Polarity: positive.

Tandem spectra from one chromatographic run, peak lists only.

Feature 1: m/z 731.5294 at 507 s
strong (>30%): 731.5259
medium (5-30%): 728.5233 729.4918 729.5275 729.9498
weak (<5%): 89.0604 108.0863 117.0852 133.1056 164.0461 249.1101 283.1603 283.2661 309.2730 311.2969 325.2771 355.3534 439.3258 448.8188 727.5065 728.4427 729.3165

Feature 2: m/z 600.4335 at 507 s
strong (>30%): 81.0311 115.1107 173.1471 185.1333 214.1539 598.4675
medium (5-30%): 101.0972 158.9923 168.0765 243.1736 289.2365 301.7169 311.2924 359.2603 381.2464 399.3447 409.3466 487.3268 561.5121 597.4343 597.4693 598.4146

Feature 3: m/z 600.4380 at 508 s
strong (>30%): 115.1118 173.1521 175.1308 185.1318 214.1516 301.2165 561.4941
medium (5-30%): 99.0853 117.0930 185.1592 206.1973 214.1315 234.1726 243.1689 272.1963 315.1584 409.3486 516.7111 596.9247 597.3660 597.4424 598.8759

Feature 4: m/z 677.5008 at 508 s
strong (>30%): 677.4925
medium (5-30%): 309.2766 674.4330 674.4822 675.4271 675.4801
weak (<5%): 94.0720 121.1055 124.9989 127.0774 180.0883 184.0685 232.1354 311.2906 340.2503 407.0647 424.2763 575.3632 591.3900 592.4042 641.4006 674.6353

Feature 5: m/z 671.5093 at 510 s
strong (>30%): 669.4905
medium (5-30%): 171.1029 227.1280 314.6809 369.2314 387.2351 388.2363 400.2408 417.2294 425.3715 511.3981 653.5064 667.9493 668.4820
weak (<5%): 125.0958 153.1465 183.0917 342.3033 481.3893 618.4241 651.5033 669.9742

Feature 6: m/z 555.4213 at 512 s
strong (>30%): 555.4221
medium (5-30%): 553.3753 553.4299
weak (<5%): 117.0968 124.1221 125.1340 143.0920 149.0968 169.1990 189.1296 201.8622 215.1447 222.8844 253.1336 296.1857 342.2662 364.9482 412.3724 495.3713 508.8402 550.0213 552.3727

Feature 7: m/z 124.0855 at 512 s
strong (>30%): 124.0860
weak (<5%): 84.0663 108.0675 116.9726

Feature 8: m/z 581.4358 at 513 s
strong (>30%): 581.4373
medium (5-30%): 175.1076 579.3876 579.4100
weak (<5%): 109.0692 133.0878 155.1012 187.1498 205.1687 211.1233 215.1866 245.2273 287.1733 351.9745 395.3452 412.1430 437.3341 538.0089 558.0187 561.5206 578.8667 579.8850

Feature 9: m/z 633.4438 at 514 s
strong (>30%): 633.4496
medium (5-30%): 115.1089 173.1493 211.0940 214.1572 411.3582 445.3149 613.4757 630.4260 630.4972 631.4525
weak (<5%): 85.0971 309.1371 311.2667 311.2967 344.2116 467.4330 599.2338 603.4520 613.3445 619.4794 631.4118

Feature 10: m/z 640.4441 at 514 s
strong (>30%): 640.4491
medium (5-30%): 243.1736 411.3622 637.4518 638.5328
weak (<5%): 95.0825 117.0897 207.0988 231.2071 277.2194 309.2765 326.2206 341.2363 345.2244 479.2992 479.3308 568.6110 573.3508 638.0870 638.4062 638.4337 638.4833

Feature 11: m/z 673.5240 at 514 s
strong (>30%): 673.5241
medium (5-30%): 670.4528 671.4556 671.5013 671.5431
weak (<5%): 137.1025 139.1252 169.1973 189.1581 199.1237 253.1993 281.2527 343.2335 376.0295 393.2327 403.2302 407.3534 417.2064 559.3724 604.3585 670.9200 671.5966

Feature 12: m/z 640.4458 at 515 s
strong (>30%): 640.4453
medium (5-30%): 637.4658 638.4589
weak (<5%): 89.0641 101.0964 115.1141 173.1483 187.1536 215.1431 267.1270 283.1823 300.2218 311.2868 337.2366 339.2605 411.3538 497.3981 624.5597 637.3296 637.3702 637.9656 638.5500

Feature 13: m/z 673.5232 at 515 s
strong (>30%): 673.5211
medium (5-30%): 670.4353 671.4432 671.5013
weak (<5%): 81.0299 101.0715 117.0899 179.1010 227.1230 228.2399 283.2747 309.2784 311.2914 415.2020 417.2214 529.3127 600.3842 635.4183 669.9584 670.4681 670.9509 671.4042

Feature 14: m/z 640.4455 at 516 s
strong (>30%): 640.4457
medium (5-30%): 638.4613
weak (<5%): 109.1003 115.1149 161.1178 173.1505 243.1787 283.2539 283.2867 306.1964 326.3071 372.7184 411.3614 467.3765 469.3638 483.4114 611.0505 636.9072 637.0548 637.4064 637.4589 637.9686

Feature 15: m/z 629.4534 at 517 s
strong (>30%): 81.0312 115.1114 117.0893 173.1523 175.1325 185.1347 214.1539 231.1949 243.1735 627.4113 627.4766
medium (5-30%): 101.0932 174.1493 215.1562 233.1726 272.1954 301.7259 311.2208 487.3209 626.4084 626.9077 627.9069

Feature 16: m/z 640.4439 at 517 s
strong (>30%): 640.4438
weak (<5%): 97.0629 173.1338 227.2404 231.2028 244.1841 280.1357 299.2270 301.2237 311.2218 387.2346 409.2582 417.3301 569.5162 601.4420 604.0823 605.4843 636.4850 636.9376 637.4565 637.9567 638.4636

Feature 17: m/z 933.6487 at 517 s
strong (>30%): 933.6511
medium (5-30%): 227.1996 929.6467 929.6821 930.6255 931.1158 931.6299
weak (<5%): 233.1211 260.1967 277.1749 307.2583 323.2628 569.4209 756.9562 771.5059 813.0521 847.0349 847.5615 881.2714 930.7035 931.0764 931.7485

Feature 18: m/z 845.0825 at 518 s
strong (>30%): 843.5756 845.0791
medium (5-30%): 117.0899 309.2788 543.3911 780.2722 841.5284 841.6069 842.0584 842.5327 842.5797 842.6547 843.1865 843.5003
weak (<5%): 227.0881 310.2782 311.2934 331.2110 558.9049 759.0064 840.4395 843.1213

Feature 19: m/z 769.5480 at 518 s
strong (>30%): 767.5033 769.5403
medium (5-30%): 133.0901 177.1107 309.2785 311.2591 311.2993 312.2930 485.2957 595.4150 756.9891 765.5107 765.5534 765.9844 766.4871 766.5616 766.9847 767.5663 768.0220
weak (<5%): 123.1143 137.1049 245.1578

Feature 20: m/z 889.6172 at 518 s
strong (>30%): 889.6234
medium (5-30%): 309.2758 885.6064 885.6572 886.0692 886.5759 886.6162 887.5946 887.6462 888.0461 888.0762
weak (<5%): 139.0861 177.0953 185.0794 201.1073 249.1513 271.1518 302.1934 310.2854 312.2850 802.5378 809.0144

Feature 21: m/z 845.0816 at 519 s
strong (>30%): 845.0804
medium (5-30%): 81.0697 133.0844 137.1085 199.1311 253.1408 309.2767 841.5296 841.5876 841.6435 842.0925 842.5269 842.5848 842.6309 843.1125
weak (<5%): 89.0574 215.1431 383.2343 628.9113 652.9151 759.9988 764.4932

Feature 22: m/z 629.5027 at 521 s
strong (>30%): 627.4818 629.4968
medium (5-30%): 255.1667 309.2792 627.3984
weak (<5%): 93.0711 95.0760 151.1123 177.1131 211.1100 287.1624 312.2947 333.1886 333.2481 345.1866 424.3643 429.2796 626.4796 626.5889 626.9230 627.3266 627.9263

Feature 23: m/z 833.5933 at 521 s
strong (>30%): 117.0899 233.1722 829.5490 829.6080 830.0497 830.5307 830.5759 831.0607 831.5519 831.6090 833.5922
medium (5-30%): 81.0286 89.0584 99.0794 115.0755 186.1215 215.1234 273.1873 307.2638 309.2780 652.5868 832.0116

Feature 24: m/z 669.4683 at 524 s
strong (>30%): 669.4650
medium (5-30%): 145.1006 166.1245 385.2347 389.2255 666.4380 667.4458 667.5056 667.8048
weak (<5%): 136.0733 163.1611 173.1506 185.1255 191.1011 237.1574 271.1855 307.2638 340.3758 371.2325 415.1983 422.4008 667.3652

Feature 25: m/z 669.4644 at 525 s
strong (>30%): 669.4664
medium (5-30%): 309.2778 666.4404 667.4967 667.9507
weak (<5%): 163.1414 201.1616 217.0924 243.1777 285.2685 291.1546 297.2774 307.2636 311.2894 329.2387 359.7620 437.2565 625.3617 666.4832 666.9691 667.3373 667.7863

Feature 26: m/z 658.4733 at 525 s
strong (>30%): 81.0307 115.1112 173.1540 185.1360 214.1553 243.1755 272.1955 301.2135 411.3618
medium (5-30%): 99.0796 101.0953 117.0896 231.2004 309.2816 311.2943 330.2469 412.3624 655.4363 655.5059 656.4122 656.9371 658.4728

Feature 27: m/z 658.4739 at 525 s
strong (>30%): 115.1113 173.1542 214.1535 411.3638
medium (5-30%): 81.0314 117.0933 171.1363 185.1351 215.1553 231.1961 243.1751 272.1989 272.6993 301.7243 330.2405 347.2732 412.3656 445.3030 655.3584 655.4471 656.4250 656.6302

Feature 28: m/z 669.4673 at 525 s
strong (>30%): 669.4659
medium (5-30%): 667.4832
weak (<5%): 81.0751 89.0580 173.1507 175.1285 181.1081 185.1329 214.1427 221.1481 233.1827 307.2581 339.2548 351.3259 359.2538 409.3598 661.5233 666.4432 666.4680 666.9546 667.3943 667.4492

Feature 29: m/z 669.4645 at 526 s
strong (>30%): 669.4660
medium (5-30%): 666.4362 667.4469 667.4999
weak (<5%): 107.0823 117.0916 173.1494 173.1742 185.1304 214.1550 215.1638 233.1605 272.7032 283.2599 301.2152 305.2584 307.2577 425.3795 497.3761 666.9468 666.9868 667.9059

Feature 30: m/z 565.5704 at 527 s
strong (>30%): 282.2772 310.3117 565.5645
medium (5-30%): 117.0896 236.9839 281.2930 283.2868 299.3022 300.3094 309.3315 311.3171 328.3458 563.3802
weak (<5%): 117.9569 260.2365 285.2134 299.2187 310.3723 327.3296 562.4087 563.3529 563.4380
